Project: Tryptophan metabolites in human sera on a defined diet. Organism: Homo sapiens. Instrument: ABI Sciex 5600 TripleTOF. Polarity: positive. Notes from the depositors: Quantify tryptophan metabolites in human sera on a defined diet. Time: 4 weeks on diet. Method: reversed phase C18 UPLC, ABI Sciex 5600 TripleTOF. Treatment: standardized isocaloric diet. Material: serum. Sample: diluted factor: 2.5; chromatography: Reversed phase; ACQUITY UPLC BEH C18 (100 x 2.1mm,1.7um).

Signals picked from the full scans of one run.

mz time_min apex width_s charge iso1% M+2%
372.302 19.17 3.6e2 25 2 37 -
144.010 19.17 3.4e2 16 - - -
424.336 19.17 2.1e2 14 - - -
97.962 19.17 1.9e2 25 - - -
237.135 19.17 1.8e2 48 - - -
317.145 19.17 1.3e2 18 - - -
214.942 19.17 1.3e2 14 - - -
271.295 19.17 1.3e2 37 - - -
125.975 19.17 8.7e1 14 - - -
91.020 19.17 8.0e1 37 - - -
53.016 19.24 5.3e2 37 - - -
61.011 19.24 4.8e2 30 - - -
114.101 19.24 3.9e2 30 - - -
125.998 19.24 3.2e2 18 - - -
143.973 19.24 3.1e2 16 - - -
110.019 19.24 2.1e2 23 - - -
90.514 19.24 2.0e2 44 - - -
161.028 19.24 1.9e2 32 - - -
182.981 19.24 1.6e2 41 - - -
82.019 19.24 1.2e2 16 - - -
97.999 19.24 9.7e1 25 - - -
268.133 19.24 8.2e1 18 - - -
84.966 19.28 9.8e2 28 - - -
173.097 19.28 4.4e2 18 - - -
234.118 19.28 2.8e2 14 - - -
239.117 19.28 2.8e2 46 - - -
99.957 19.28 2.2e2 14 - - -
187.080 19.28 2.2e2 28 - - -
270.310 19.28 2.1e2 18 - - -
184.905 19.28 2.0e2 14 - - -
108.971 19.28 1.9e2 23 - - -
103.965 19.28 1.6e2 34 - - -
102.963 19.28 1.4e2 11 - - -
101.068 19.28 1.2e2 11 - - -
204.158 19.28 1.1e2 9 - - -
153.142 19.28 9.9e1 11 - - -
107.095 19.28 7.6e1 9 - - -
130.062 19.44 4.0e2 28 - - -
181.104 19.44 3.3e2 9 - - -
140.082 19.44 2.4e2 9 - - -
137.977 19.44 2.4e2 16 - - -
355.153 19.44 2.3e2 18 - - -
193.143 19.44 2.3e2 12 - - -
145.050 19.44 1.8e2 32 - - -
248.959 19.44 1.7e2 12 - - -
172.114 19.44 1.4e2 16 - - -
155.122 19.44 1.1e2 30 - - -
237.892 19.44 1.0e2 28 - - -
113.950 19.44 9.7e1 14 - - -
83.056 19.44 7.7e1 23 - - -
127.971 19.44 7.6e1 28 - - -
132.016 19.47 3.6e2 25 - - -
192.959 19.47 1.0e2 14 - - -
74.939 19.47 7.4e1 18 - - -
221.142 19.47 6.9e1 14 - - -
279.127 19.51 2.5e2 92 - - -
243.911 19.51 1.3e2 28 - - -
84.947 19.51 7.8e1 16 - - -
353.361 19.59 3.9e2 14 - - -
188.072 19.59 1.3e2 18 - - -
191.126 19.59 1.1e2 18 - - -
189.979 19.59 1.1e2 23 - - -
111.975 19.59 9.6e1 30 - - -
162.068 19.59 8.1e1 14 - - -
122.073 19.59 7.7e1 21 - - -
247.922 19.63 9.0e1 18 - - -
130.020 19.70 3.2e2 23 - - -
209.115 19.70 7.7e1 23 - - -
102.022 19.74 8.0e2 25 - - -
158.018 19.74 7.2e2 25 - - -
116.987 19.74 4.4e2 28 - - -
367.347 19.74 3.4e2 14 - - -
180.010 19.74 2.2e2 21 - - -
123.068 19.74 1.8e2 12 - - -
273.927 19.74 1.8e2 11 - - -
127.469 19.74 1.6e2 9 - - -
255.262 19.74 1.6e2 21 - - -
143.051 19.74 1.5e2 23 - - -
140.975 19.74 1.5e2 12 - - -
327.117 19.74 1.4e2 28 - - -
392.338 19.74 1.2e2 7 - - -
245.109 19.74 9.5e1 28 - - -
290.895 19.74 7.8e1 16 - - -
193.050 19.74 6.9e1 16 - - -
60.990 19.78 2.3e2 25 - - -
147.038 19.82 2.0e2 30 - - -
303.920 19.90 8.5e2 9 - - -
335.169 19.90 7.4e2 11 - - -
464.501 19.90 6.5e2 11 - - -
313.182 19.90 5.2e2 11 - - -
205.107 19.90 4.7e2 11 - - -
225.285 19.90 4.5e2 11 - - -
111.973 19.90 4.4e2 11 - - -
133.942 19.90 4.3e2 14 - - -
172.996 19.90 3.7e2 28 - - -
295.889 19.90 3.4e2 14 - - -
166.976 19.90 3.0e2 14 - - -
226.934 19.90 2.8e2 14 - - -
271.295 19.90 2.7e2 11 - - -
146.947 19.90 2.5e2 9 - - -
129.067 19.90 2.5e2 14 - - -
199.191 19.90 2.3e2 11 - - -
229.168 19.90 2.1e2 16 - - -
152.085 19.90 2.0e2 11 - - -
142.099 19.90 1.9e2 11 - - -
138.991 19.90 1.6e2 16 - - -
107.917 19.90 1.5e2 9 - - -
